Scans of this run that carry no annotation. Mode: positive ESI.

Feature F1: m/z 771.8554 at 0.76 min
strong (>30%): 122.924 158.964 226.952 227.956
medium (5-30%): 90.977 124.923 159.967 190.911 228.014 242.926 245.063 258.899 263.956 362.929 363.931 363.989 398.877 430.917 431.918 467.870 645.703
weak (<5%): 94.916 100.991 116.071

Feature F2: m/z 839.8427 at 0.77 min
strong (>30%): 122.924
medium (5-30%): 124.923 181.892 190.912 206.886 226.954 274.875 338.861
weak (<5%): 90.976 166.981 260.844 438.874

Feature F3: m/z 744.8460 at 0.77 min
strong (>30%): 122.926 270.878 286.853 288.851 304.826 354.840 356.839 370.814 372.814
medium (5-30%): 124.924 212.855 218.864 302.827 338.866 360.803 376.781 378.780 388.788 422.829 424.828 438.803 440.803 444.767 446.769 462.747 506.790 508.789 530.732

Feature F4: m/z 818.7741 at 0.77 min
strong (>30%): 122.924 190.912 242.925 258.899
medium (5-30%): 106.951 174.938 206.886 274.874 326.886 378.900 394.874 410.848 446.887 462.860
weak (<5%): 124.923 196.878 212.852 226.952 360.801 382.781 430.792 450.761 478.835 518.718 520.713 534.692 536.692 604.675

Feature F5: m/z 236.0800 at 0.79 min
strong (>30%): 149.011 162.043 236.080
medium (5-30%): 176.058 177.066 192.090
weak (<5%): 82.998 94.929 133.016 137.159 149.032

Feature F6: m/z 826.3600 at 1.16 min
strong (>30%): 110.071 251.151 290.162 601.321 826.361
medium (5-30%): 150.067 178.134 202.109 211.120 230.104 274.093 302.163 320.173 343.189 351.179 361.199 391.206 464.263 474.247 492.258 509.286 583.311 782.373
weak (<5%): 264.143 318.084 448.834 556.301 601.409

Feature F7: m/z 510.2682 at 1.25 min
strong (>30%): 251.150 290.162
medium (5-30%): 110.071 223.156 302.162 320.172 510.268
weak (<5%): 74.060 86.096 120.065 130.050 156.077 166.061 173.092 178.134 233.140 234.124 254.150 260.124 270.109 361.198 373.208 409.220

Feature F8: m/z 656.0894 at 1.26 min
strong (>30%): 203.972 215.972 229.988 245.983 269.983 287.994 301.973 318.004 336.015 378.026 402.026 450.047 469.066
medium (5-30%): 173.961 185.961 187.977 211.977 227.972 230.996 233.983 239.972 255.967 257.983 259.962 271.998 373.994 379.034 468.058

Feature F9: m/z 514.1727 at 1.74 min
strong (>30%): 241.063
medium (5-30%): 200.037 240.056 242.066 259.074 285.054
weak (<5%): 70.065 84.044 110.071 148.061 182.026 186.008 187.011 187.107 197.037 239.048 245.115 267.044 286.056 303.065 428.167

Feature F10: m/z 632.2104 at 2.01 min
strong (>30%): 632.212
medium (5-30%): 364.121 452.149 475.155
weak (<5%): 103.994 172.020 180.046 216.993 295.088 302.162 332.105 368.237 404.673

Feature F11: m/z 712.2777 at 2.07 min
strong (>30%): 138.058
medium (5-30%): 84.046 98.062 126.057 168.069 186.078 204.091 218.803 276.112 373.203 419.176
weak (<5%): 89.107

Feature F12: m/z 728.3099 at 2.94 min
strong (>30%): 268.097 314.104
medium (5-30%): 86.098 128.109 156.079 156.104 224.107 225.128 243.136 257.129 270.112 296.166 387.193 397.141 415.153 486.190
weak (<5%): 118.088 119.038 130.053 131.083 135.863 165.989 222.283 223.075 242.116 573.224

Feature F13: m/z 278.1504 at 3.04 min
strong (>30%): 149.108
medium (5-30%): 108.056 246.137 278.153
weak (<5%): 57.913 70.065 81.045 84.045 84.081 86.097 94.066 109.077 110.071 137.951 149.071 149.088 166.099 178.098 219.089 219.125 231.114 235.739 236.118 261.137

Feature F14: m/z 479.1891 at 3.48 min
strong (>30%): 164.045 231.124 275.114
medium (5-30%): 146.035 163.061 175.062 177.087 208.035 219.051 259.119 303.109 417.188
weak (<5%): 70.065 74.060 86.096 90.055 130.050 159.076 207.051 346.151 350.171 371.182

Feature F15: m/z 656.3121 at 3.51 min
strong (>30%): 354.164
medium (5-30%): 283.127 325.137
weak (<5%): 128.032 212.053 265.116

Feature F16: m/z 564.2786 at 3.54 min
strong (>30%): 259.155 287.151
medium (5-30%): 564.278
weak (<5%): 74.060 86.096 100.076 101.060 110.071 118.086 120.080 131.883 169.150 191.092 231.160 305.150 417.225 445.217

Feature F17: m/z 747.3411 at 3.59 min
strong (>30%): 217.085 245.081 374.126 487.213
medium (5-30%): 84.045 86.097 102.056 152.134 164.810 181.063 197.130 199.183 215.142 243.137 259.097 600.297 617.907

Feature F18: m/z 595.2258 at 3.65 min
strong (>30%): 166.087
medium (5-30%): 86.097 110.072 124.076 454.150
weak (<5%): 85.009 97.091 100.104 118.087 198.114 354.718 372.915

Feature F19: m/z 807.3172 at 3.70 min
strong (>30%): 217.134 360.156 475.184 564.232
medium (5-30%): 120.081 181.060 226.083 231.062 244.093 245.129 263.105 278.115 295.140 323.136 378.127 460.219 467.179 488.218 546.219
weak (<5%): 166.050 167.195 182.038 199.073 205.082 335.095 442.212 470.200 551.144

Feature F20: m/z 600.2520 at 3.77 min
strong (>30%): 166.086
medium (5-30%): 245.045 337.072 384.142 394.126 412.137 417.099 435.111
weak (<5%): 84.044 86.096 110.071 118.086 130.050 148.060 163.039 218.078 269.081 279.172 293.083 295.098 300.065 311.092 331.098 345.114 366.130 373.106 375.086 399.089

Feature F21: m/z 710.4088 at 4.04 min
strong (>30%): 169.136 173.095 197.131 296.203 538.333
medium (5-30%): 86.097 116.072 215.142 243.139 268.207 272.165 322.180 340.193 421.253 425.247 439.263 468.291 510.336
weak (<5%): 82.983 118.088 122.097 225.126 229.122 314.214 393.252 397.250 411.267 520.321

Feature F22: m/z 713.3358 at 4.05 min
strong (>30%): 166.089 253.122
medium (5-30%): 86.098 279.176 281.118 307.171 394.131 394.204 412.142 479.223 497.234 507.217 525.228 610.320 638.316
weak (<5%): 134.062 189.126 199.183 218.082 227.178 234.152 235.110 314.140 366.134 382.203 384.142 393.172 620.302

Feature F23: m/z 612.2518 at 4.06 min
strong (>30%): 178.086 424.135
medium (5-30%): 166.086 180.102 259.144 362.171 396.140 406.125 537.219
weak (<5%): 86.096 100.076 118.086 132.065 136.076 146.060 148.076 189.122 293.187 302.161 349.106 378.129 523.149

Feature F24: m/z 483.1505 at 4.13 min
strong (>30%): 225.110
medium (5-30%): 253.118 281.030 483.151
weak (<5%): 70.065 74.060 84.044 86.096 114.055 115.058 118.086 166.086 203.138 208.095 223.093 225.136 233.009 237.003 255.015 265.009 279.014 281.113 297.025 299.041

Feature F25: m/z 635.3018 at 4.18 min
strong (>30%): 378.200 538.249 635.302
medium (5-30%): 155.042 249.157 252.095 314.171 406.196 423.222 424.206 449.238 475.218 492.243 520.239 521.223
weak (<5%): 86.096 118.086 217.118 276.170 277.152 284.086 294.178 295.164 378.145 381.139 391.126 406.258 427.252

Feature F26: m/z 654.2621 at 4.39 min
strong (>30%): 166.086 420.140
medium (5-30%): 86.096 189.123 218.081 348.155 438.150 448.134 466.145
weak (<5%): 86.060 134.060 137.060 181.061 199.071 227.066 245.076 255.061 263.102 272.088 273.071 279.170 318.145 346.139 374.134 392.144 402.129 561.216 579.229

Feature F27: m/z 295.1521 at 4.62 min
strong (>30%): 295.153
medium (5-30%): 67.054 95.049 109.101 120.081 123.045 136.076 169.049 179.105
weak (<5%): 84.044 87.058 109.953 139.039 146.881 187.062 227.103

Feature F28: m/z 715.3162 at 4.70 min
strong (>30%): 110.073 156.079 273.139
medium (5-30%): 206.059 239.117 257.129 301.135 370.157 388.168 415.202 441.195
weak (<5%): 83.061 86.098 100.077 118.087 132.067 148.951 156.056 188.048 195.091 310.154 328.166 397.192 459.203 511.414 560.250 575.094 697.318

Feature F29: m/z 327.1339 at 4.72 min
strong (>30%): 138.053 214.051 230.079 327.133
medium (5-30%): 154.084
weak (<5%): 70.065 74.060 85.044 86.096 95.060 102.069 109.029 120.081 208.060 212.068 213.067 230.106 237.836

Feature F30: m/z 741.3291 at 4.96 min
strong (>30%): 302.167
medium (5-30%): 118.088
weak (<5%): 100.077 132.067 213.085 274.171 340.924

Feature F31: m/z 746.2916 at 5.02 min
strong (>30%): 530.165
medium (5-30%): 259.096 261.112 501.126 529.158
weak (<5%): 86.097 118.087 132.067 388.062 472.119 508.180

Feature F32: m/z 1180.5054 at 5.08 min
strong (>30%): 136.076 1033.452
medium (5-30%): 178.087 180.102 193.098 249.160 259.144 277.153 296.129 299.141 383.160 384.156 396.146 411.154 424.139 544.212 570.014 729.309 757.309 892.365 902.374 920.367 1005.453 1015.445
weak (<5%): 166.086 381.142 425.394 537.216

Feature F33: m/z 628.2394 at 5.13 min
strong (>30%): 100.076 144.103
medium (5-30%): 118.087 464.173 482.185
weak (<5%): 82.065 84.081 85.029 86.061 86.097 113.060 124.077 132.066 136.076 319.100 321.077 339.089 339.665 628.241

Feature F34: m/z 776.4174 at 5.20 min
strong (>30%): 663.339 776.423
medium (5-30%): 118.087 132.066 306.146 419.230 476.249 548.274 592.299 619.313 732.396
weak (<5%): 86.097 116.147 142.813 179.193 575.283

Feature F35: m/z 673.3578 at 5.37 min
strong (>30%): 120.081 173.093 183.151 273.125 388.190
medium (5-30%): 86.097 118.087 211.146 291.135 301.342 330.218 383.233 501.273
weak (<5%): 94.938 149.098

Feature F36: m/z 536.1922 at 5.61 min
strong (>30%): 74.060 118.086
medium (5-30%): 229.155 326.208

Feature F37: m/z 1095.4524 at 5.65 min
strong (>30%): 136.077 413.139 526.225
medium (5-30%): 495.216 889.332
weak (<5%): 119.050 135.171 136.871 166.087 222.078 223.109 249.161 364.117 369.146 382.132 419.773 704.117

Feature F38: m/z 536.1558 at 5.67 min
strong (>30%): 74.060 118.086
medium (5-30%): 75.063 119.090

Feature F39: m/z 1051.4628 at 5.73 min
strong (>30%): 136.076 369.145 482.229
medium (5-30%): 249.160 845.331
weak (<5%): 118.086 140.950 160.068 178.086 219.072 223.108 277.155 305.899 343.887 364.112 382.124 408.178 459.189 467.029 467.211 495.211 613.251 682.278

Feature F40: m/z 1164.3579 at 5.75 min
strong (>30%): 462.085 592.149
medium (5-30%): 192.212 254.991 255.018 278.034 308.044 325.024 346.023 377.043 378.053 391.043 422.092 434.954 435.098 490.127 491.134 492.127 505.110 562.137 913.042
weak (<5%): 132.065

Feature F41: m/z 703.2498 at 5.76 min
strong (>30%): 359.098 476.179
medium (5-30%): 118.088 132.067
weak (<5%): 83.952 120.083 157.063 492.723 594.458

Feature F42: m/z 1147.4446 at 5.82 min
strong (>30%): 491.211 1103.453
medium (5-30%): 563.247 635.233 1029.452 1147.442
weak (<5%): 363.130 388.184 404.179 434.189 461.200 476.216 545.238 548.232 561.231 617.221 620.268 622.233 648.263 694.269 813.340 887.341 926.426 1000.426 1011.443 1061.444 1085.440 1129.429

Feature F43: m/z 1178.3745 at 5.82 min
strong (>30%): 462.086 592.149
medium (5-30%): 254.994 276.020 308.047 325.024 347.034 348.042 377.045 378.053 392.079 422.089 448.081 460.118 475.094 490.130 491.136 492.101 505.104 562.138
weak (<5%): 341.092 346.026 374.021 391.048 405.040 434.091 461.126 548.153

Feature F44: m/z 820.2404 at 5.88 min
strong (>30%): 118.086 685.151
medium (5-30%): 343.096 359.093 360.086 372.085 489.019 684.092 703.159
weak (<5%): 132.065 211.021

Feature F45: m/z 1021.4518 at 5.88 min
strong (>30%): 136.076 166.086 253.118
medium (5-30%): 193.097 249.159 261.159 279.170 281.113 284.128 289.155 299.139 319.165 334.176 341.149 366.129 369.143 384.151 394.124 412.135 452.214 482.228 497.234 890.355 908.359 975.438 993.446 1003.432 1021.444

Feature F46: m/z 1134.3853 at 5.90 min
strong (>30%): 462.084 492.215 562.137 592.146 594.218
medium (5-30%): 118.086 184.021 255.018 348.041 377.043 378.050 392.079 422.087 487.109 490.125 491.211 492.096 492.142 493.216 505.098 592.244 650.269 735.222 753.223 1031.411 1059.391 1060.438

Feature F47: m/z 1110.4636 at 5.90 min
strong (>30%): 136.076 166.086 398.135 511.219
medium (5-30%): 134.060 253.118 279.171 370.140 382.198 624.230 693.251 711.262 876.339 904.334
weak (<5%): 207.077 281.114 307.166 366.129 384.140 394.125 394.197 412.135 483.224 525.219 642.241 683.266 729.273 922.343

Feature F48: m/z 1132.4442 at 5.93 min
strong (>30%): 491.212 1132.443
medium (5-30%): 592.238 1058.445
weak (<5%): 118.086 124.081 125.833 137.823 206.159 664.224 1029.409

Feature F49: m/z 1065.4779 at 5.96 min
strong (>30%): 136.076 369.145 482.229
medium (5-30%): 166.086 249.160 253.117 392.181 461.204 479.212 666.278 684.287 859.347
weak (<5%): 132.066 203.066 277.156 279.171 281.114 282.817 298.137 341.360 597.260 626.270

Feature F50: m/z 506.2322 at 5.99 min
strong (>30%): 405.173 464.248
medium (5-30%): 74.060 111.056 118.087 121.102 127.033 129.029 154.135 185.100 186.105 187.095 188.103 302.164 359.167 404.174 462.247
weak (<5%): 95.061 107.086 113.017 115.013 122.105 128.037 133.102 147.118 149.134 171.118 463.249

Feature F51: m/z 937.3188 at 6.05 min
strong (>30%): 118.086 685.149
medium (5-30%): 359.092 372.086 703.159 718.169 802.229 820.237
weak (<5%): 317.079 360.087 612.587 685.283 687.166 700.158

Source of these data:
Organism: Amycolatopsis japonicum
MS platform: Orbitrap ID-X
Preparation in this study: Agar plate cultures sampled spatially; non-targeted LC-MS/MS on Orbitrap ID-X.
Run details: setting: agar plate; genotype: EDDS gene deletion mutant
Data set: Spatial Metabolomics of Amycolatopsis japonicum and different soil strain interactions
